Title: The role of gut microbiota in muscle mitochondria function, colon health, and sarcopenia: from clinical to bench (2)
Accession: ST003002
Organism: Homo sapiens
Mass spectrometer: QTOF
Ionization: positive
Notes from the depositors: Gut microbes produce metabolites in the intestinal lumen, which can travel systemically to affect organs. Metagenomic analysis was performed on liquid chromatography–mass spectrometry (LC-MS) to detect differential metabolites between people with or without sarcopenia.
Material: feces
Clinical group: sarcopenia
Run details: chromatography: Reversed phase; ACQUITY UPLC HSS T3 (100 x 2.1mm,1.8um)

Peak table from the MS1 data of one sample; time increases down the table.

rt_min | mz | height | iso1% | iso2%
1.56 | 143.0 | 9.1e2 | - | -
1.56 | 288.1 | 4.3e2 | - | -
1.56 | 285.1 | 3.5e2 | - | -
1.56 | 318.2 | 4.0e2 | - | -
1.56 | 213.1 | 3.1e2 | - | -
1.57 | 124.0 | 5.3e2 | - | -
1.57 | 158.1 | 5.1e2 | - | -
1.57 | 217.2 | 4.1e2 | - | -
1.57 | 307.1 | 3.7e2 | - | -
1.57 | 166.1 | 3.4e2 | - | -
1.58 | 337.2 | 9.7e2 | - | -
1.58 | 142.1 | 5.8e2 | - | -
1.58 | 212.1 | 4.1e2 | - | -
1.58 | 130.1 | 3.8e2 | - | -
1.59 | 184.1 | 9.5e2 | - | -
1.59 | 241.1 | 4.0e2 | - | -
1.60 | 159.1 | 2.0e3 | - | -
1.60 | 215.1 | 8.1e2 | - | -
1.60 | 188.1 | 6.1e2 | - | -
1.60 | 125.0 | 4.7e2 | - | -
1.60 | 223.1 | 4.3e2 | - | -
1.60 | 251.1 | 3.3e2 | - | -
1.61 | 181.1 | 4.1e2 | - | -
1.61 | 78.0 | 3.8e2 | - | -
1.61 | 210.1 | 3.5e2 | - | -
1.61 | 94.1 | 1.1e3 | - | -
1.61 | 368.2 | 8.2e2 | - | -
1.61 | 260.1 | 8.1e2 | - | -
1.61 | 138.1 | 7.3e2 | - | -
1.61 | 151.1 | 6.3e2 | - | -
1.61 | 194.1 | 3.9e2 | - | -
1.61 | 322.2 | 2.7e2 | - | -
1.62 | 257.1 | 1.5e3 | - | -
1.62 | 141.0 | 1.1e3 | - | -
1.62 | 112.1 | 5.7e2 | - | -
1.62 | 273.2 | 5.5e2 | - | -
1.62 | 91.0 | 4.1e2 | - | -
1.62 | 144.1 | 3.0e2 | - | -
1.62 | 226.2 | 3.0e2 | - | -
1.62 | 69.5 | 2.9e2 | - | -
1.62 | 263.0 | 2.9e2 | - | -
1.63 | 180.1 | 9.0e2 | - | -
1.63 | 267.1 | 8.9e2 | - | -
1.63 | 270.2 | 8.5e2 | - | -
1.63 | 113.0 | 6.7e2 | - | -
1.63 | 228.1 | 4.1e2 | - | -
1.63 | 190.0 | 3.0e2 | - | -
1.64 | 173.0 | 1.9e3 | - | -
1.64 | 232.0 | 1.5e3 | - | -
1.64 | 71.0 | 7.7e2 | - | -
1.64 | 200.1 | 5.4e2 | - | -
1.64 | 214.1 | 5.1e2 | - | -
1.64 | 226.1 | 4.8e2 | - | -
1.64 | 281.1 | 4.0e2 | - | -
1.64 | 244.1 | 2.6e2 | - | -
1.65 | 498.1 | 2.4e3 | 16 | 16
1.65 | 246.1 | 1.4e3 | - | -
1.65 | 172.0 | 8.3e2 | - | -
1.65 | 315.2 | 5.3e2 | - | -
1.65 | 298.1 | 5.1e2 | - | -
1.65 | 199.1 | 4.7e2 | - | -
1.65 | 192.1 | 4.3e2 | - | -
1.65 | 91.0 | 3.7e2 | - | -
1.65 | 332.2 | 3.3e2 | - | -
1.66 | 71.0 | 9.8e2 | - | -
1.66 | 196.1 | 5.1e2 | - | -
1.66 | 87.9 | 3.9e2 | - | -
1.66 | 71.0 | 1.0e3 | - | -
1.66 | 138.1 | 6.0e2 | - | -
1.66 | 125.0 | 5.8e2 | - | -
1.66 | 191.0 | 5.3e2 | - | -
1.66 | 216.0 | 3.9e2 | - | -
1.66 | 123.0 | 3.8e2 | - | -
1.66 | 450.1 | 3.5e2 | - | -
1.66 | 127.0 | 3.4e2 | - | -
1.66 | 97.0 | 3.3e2 | - | -
1.66 | 213.1 | 2.8e2 | - | -
1.66 | 348.2 | 2.5e2 | - | -
1.67 | 284.1 | 1.1e3 | - | -
1.67 | 243.1 | 6.9e2 | - | -
1.67 | 242.1 | 5.5e2 | - | -
1.67 | 225.1 | 5.3e2 | - | -
1.67 | 116.0 | 3.9e2 | - | -
1.67 | 266.1 | 3.3e2 | - | -
1.67 | 166.1 | 2.9e2 | - | -
1.68 | 246.1 | 1.4e3 | - | -
1.68 | 197.1 | 3.9e2 | - | -
1.68 | 101.0 | 3.7e2 | - | -
1.68 | 229.1 | 3.4e2 | - | -
1.69 | 215.1 | 1.1e3 | - | -
1.69 | 125.0 | 4.4e2 | - | -
1.69 | 79.1 | 4.0e2 | - | -
1.69 | 253.2 | 3.9e2 | - | -
1.69 | 258.1 | 3.0e2 | - | -
1.69 | 85.0 | 2.5e2 | - | -
1.70 | 81.0 | 8.6e2 | - | -
1.71 | 224.1 | 1.3e3 | - | -
1.71 | 175.0 | 7.6e2 | - | -
1.71 | 266.1 | 6.8e2 | - | -
1.71 | 119.0 | 6.4e2 | - | -
